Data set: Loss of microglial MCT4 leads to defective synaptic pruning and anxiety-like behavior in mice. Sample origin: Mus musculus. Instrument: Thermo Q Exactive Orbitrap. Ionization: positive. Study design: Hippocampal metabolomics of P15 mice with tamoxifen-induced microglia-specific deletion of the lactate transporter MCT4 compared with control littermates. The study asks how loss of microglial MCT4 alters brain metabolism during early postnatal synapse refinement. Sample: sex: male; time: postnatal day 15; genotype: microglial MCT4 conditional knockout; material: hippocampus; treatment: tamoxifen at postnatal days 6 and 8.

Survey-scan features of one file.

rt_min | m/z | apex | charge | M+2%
0.63 | 274.873 | 1.9e7 | - | -
0.63 | 258.899 | 1.2e7 | 1 | 13
0.63 | 290.847 | 9.7e6 | - | -
0.63 | 190.912 | 7.1e6 | - | -
0.63 | 206.886 | 6.7e6 | - | -
0.63 | 426.822 | 4.4e6 | - | -
0.63 | 342.861 | 4.1e6 | - | -
0.63 | 276.872 | 3.9e6 | - | -
0.63 | 410.848 | 3.9e6 | - | -
0.63 | 106.951 | 3.7e6 | - | -
0.63 | 358.835 | 3.3e6 | - | -
0.63 | 494.810 | 3.3e6 | - | -
0.63 | 510.784 | 2.9e6 | - | -
0.63 | 292.845 | 2.8e6 | - | -
0.63 | 442.796 | 2.4e6 | - | -
0.63 | 578.771 | 1.7e6 | - | -
0.63 | 562.797 | 1.6e6 | - | -
0.63 | 208.884 | 1.5e6 | - | -
0.63 | 646.759 | 1.3e6 | - | -
0.63 | 428.820 | 1.2e6 | - | -
0.63 | 192.910 | 1.0e6 | - | -
0.63 | 496.808 | 9.5e5 | - | -
0.63 | 714.747 | 8.9e5 | - | -
0.63 | 344.859 | 8.8e5 | - | -
0.63 | 84.911 | 8.7e5 | - | -
0.63 | 412.846 | 7.7e5 | - | -
0.64 | 201.934 | 6.8e6 | - | -
0.64 | 185.960 | 6.2e6 | - | -
0.64 | 90.055 | 4.4e6 | 1 | -
0.64 | 219.027 | 1.6e6 | - | -
0.64 | 201.964 | 1.1e6 | - | -
0.64 | 203.932 | 8.4e5 | - | -
0.65 | 104.107 | 1.6e8 | 1 | -
0.65 | 163.978 | 2.1e7 | - | -
0.65 | 185.033 | 1.4e7 | - | -
0.65 | 106.050 | 1.1e7 | 1 | -
0.65 | 169.059 | 8.0e6 | - | -
0.65 | 76.039 | 5.3e6 | - | -
0.65 | 222.029 | 5.3e6 | - | -
0.65 | 296.066 | 3.9e6 | - | -
0.65 | 169.986 | 2.7e6 | - | -
0.65 | 203.053 | 2.5e6 | - | -
0.65 | 206.055 | 2.5e6 | - | -
0.65 | 179.982 | 2.5e6 | - | -
0.65 | 280.092 | 1.3e6 | - | -
0.65 | 435.989 | 1.1e6 | - | -
0.65 | 165.977 | 1.1e6 | - | -
0.65 | 289.023 | 1.1e6 | - | -
0.65 | 150.000 | 1.0e6 | - | -
0.65 | 414.038 | 1.0e6 | - | -
0.65 | 223.075 | 7.6e5 | - | -
0.66 | 104.107 | 1.3e8 | 1 | -
0.66 | 130.050 | 1.2e8 | 1 | 1
0.66 | 147.077 | 1.1e8 | 1 | -
0.66 | 87.044 | 2.9e7 | 1 | -
0.66 | 86.060 | 2.6e7 | 1 | -
0.66 | 134.045 | 1.8e7 | 1 | -
0.66 | 84.045 | 1.5e7 | 1 | -
0.66 | 120.066 | 1.1e7 | - | -
0.66 | 258.110 | 9.4e6 | 1 | -
0.66 | 137.071 | 6.4e6 | - | -
0.66 | 105.074 | 6.4e6 | 1 | -
0.66 | 398.033 | 3.5e6 | - | -
0.66 | 523.048 | 1.9e6 | - | -
0.66 | 414.008 | 1.9e6 | - | -
0.66 | 131.501 | 1.8e6 | - | -
0.66 | 539.022 | 1.8e6 | - | -
0.66 | 69.034 | 1.8e6 | - | -
0.66 | 773.079 | 1.2e6 | - | -
0.66 | 273.018 | 1.2e6 | - | -
0.66 | 101.071 | 1.2e6 | - | -
0.66 | 429.971 | 1.0e6 | - | -
0.66 | 392.056 | 8.4e5 | - | -
0.66 | 231.065 | 7.5e5 | - | -
0.66 | 522.120 | 7.4e5 | - | -
0.66 | 148.061 | 2.2e8 | 1 | 1
0.66 | 126.022 | 6.3e7 | 1 | 4
0.66 | 162.113 | 4.9e7 | 1 | -
0.66 | 184.074 | 3.8e7 | 1 | 1
0.66 | 102.055 | 9.0e6 | 1 | -
0.66 | 142.027 | 8.2e6 | - | -
0.66 | 273.075 | 3.7e6 | 1 | -
0.66 | 523.105 | 3.7e6 | 1 | 14
0.66 | 251.037 | 3.3e6 | - | -
0.66 | 88.039 | 2.4e6 | - | -
0.66 | 118.061 | 1.9e6 | - | -
0.66 | 267.041 | 1.5e6 | - | -
0.66 | 176.103 | 1.5e6 | - | -
0.66 | 648.119 | 1.4e6 | - | -
0.66 | 517.070 | 1.4e6 | - | -
0.66 | 259.059 | 1.3e6 | - | -
0.66 | 159.077 | 1.1e6 | - | -
0.66 | 110.027 | 9.7e5 | - | -
0.66 | 398.090 | 9.0e5 | - | -
0.66 | 295.114 | 8.4e5 | - | -
0.66 | 152.014 | 8.2e5 | - | -
0.66 | 773.134 | 7.4e5 | - | -
0.67 | 90.055 | 2.0e7 | 1 | -
0.67 | 129.066 | 2.3e6 | - | -
0.67 | 220.968 | 2.2e6 | - | -
